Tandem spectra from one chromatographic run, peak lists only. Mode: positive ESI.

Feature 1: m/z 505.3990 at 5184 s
[253.106,56], [281.128,101], [283.077,137], [343.241,85], [353.137,71], [357.204,45], [379.346,50], [389.277,44], [415.216,44], [417.249,97], [429.363,65], [431.257,82], [443.458,71], [445.331,182], [447.375,200], [459.550,68], [469.517,99], [487.468,1000], [488.407,188], [489.224,110], [497.164,263], [505.405,931]

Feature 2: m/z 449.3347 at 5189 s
[141.181,502], [150.010,74], [165.084,76], [289.185,176], [290.297,810], [291.197,682], [309.349,223], [315.279,75], [337.092,70], [361.259,71], [364.204,136], [365.298,74], [373.387,72], [387.392,116], [389.309,289], [390.239,73], [403.401,95], [413.403,192], [414.331,115], [431.405,1000], [432.464,214], [433.215,259]

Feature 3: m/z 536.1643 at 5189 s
[149.045,389], [167.056,122], [221.085,81], [223.064,103], [225.044,21], [239.095,63], [281.052,534], [297.083,24], [299.062,1000], [302.909,20], [320.920,43], [326.966,23], [341.018,74], [344.977,127], [355.070,21], [359.029,154], [415.037,496], [417.858,100], [451.863,32], [476.871,215], [503.108,79]

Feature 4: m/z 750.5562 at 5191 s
[364.442,269], [387.273,205], [390.160,157], [392.366,139], [393.283,101], [422.693,103], [502.370,92], [609.833,143], [626.837,208], [663.965,140], [665.584,193], [676.550,95], [687.270,162], [689.474,104], [690.470,183], [691.540,158], [692.672,127], [704.898,193], [705.693,98], [707.662,110], [732.684,1000], [733.585,326]

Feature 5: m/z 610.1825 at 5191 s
[149.045,237], [167.055,79], [221.084,322], [225.043,44], [239.095,209], [266.999,54], [281.051,167], [285.010,524], [296.331,204], [297.335,219], [299.062,290], [301.328,25], [344.976,77], [352.393,153], [353.397,223], [355.070,1000], [357.392,30], [400.985,139], [415.037,93], [418.996,100], [591.663,262], [592.666,64]

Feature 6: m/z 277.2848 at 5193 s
[132.100,312], [146.127,1000], [203.148,45], [217.177,25], [221.257,76], [231.186,20], [235.297,53], [259.263,128], [260.123,27]

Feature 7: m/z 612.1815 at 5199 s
[149.045,647], [151.042,127], [167.056,192], [221.084,570], [222.085,151], [223.081,232], [239.095,374], [241.092,141], [281.051,234], [283.049,154], [285.010,910], [286.010,321], [287.007,688], [299.062,389], [300.062,162], [301.059,413], [346.975,151], [355.070,640], [356.071,357], [357.068,1000], [402.983,287], [420.992,252]

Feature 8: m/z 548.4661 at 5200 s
[106.903,595], [109.101,615], [133.086,1000], [164.050,386], [181.120,394], [187.201,429], [264.888,450], [265.926,373], [279.098,495], [300.050,447], [530.568,519]

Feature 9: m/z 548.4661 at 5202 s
[362.214,61], [418.355,90], [419.426,100], [461.387,62], [463.251,142], [471.431,177], [475.310,859], [487.657,47], [488.466,212], [489.554,185], [490.487,173], [491.306,58], [502.830,45], [505.296,51], [506.441,52], [512.591,69], [513.410,102], [522.233,49], [530.486,1000], [531.445,837], [532.279,91], [539.727,49]

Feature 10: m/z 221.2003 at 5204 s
[160.927,12], [165.055,5], [221.201,1000]

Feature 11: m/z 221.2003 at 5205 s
[95.113,64], [97.062,67], [105.065,41], [109.116,60], [123.085,58], [126.847,92], [132.119,57], [133.128,64], [137.166,61], [149.172,120], [151.191,123], [161.173,602], [162.084,42], [163.169,370], [165.156,395], [168.122,40], [175.139,192], [176.090,114], [178.202,63], [179.210,134], [193.172,274], [203.147,1000]

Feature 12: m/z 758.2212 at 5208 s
[125.000,26], [147.066,23], [149.045,408], [167.055,148], [184.073,1000], [221.084,236], [223.064,36], [225.043,217], [239.095,162], [281.051,341], [285.009,113], [299.062,646], [326.963,24], [341.018,218], [344.976,147], [355.070,234], [359.029,473], [415.037,262], [429.089,68], [475.002,38]

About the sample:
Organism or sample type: Homo sapiens
MS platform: LTQ Orbitrap Velos
Study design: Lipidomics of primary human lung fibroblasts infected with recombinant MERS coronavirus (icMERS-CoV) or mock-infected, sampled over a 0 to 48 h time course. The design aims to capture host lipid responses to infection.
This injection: time: 24 h; treatment: mock infection (control); method: lipidomics LC-MS/MS, HSST3 column, positive mode; material: primary lung fibroblasts
Data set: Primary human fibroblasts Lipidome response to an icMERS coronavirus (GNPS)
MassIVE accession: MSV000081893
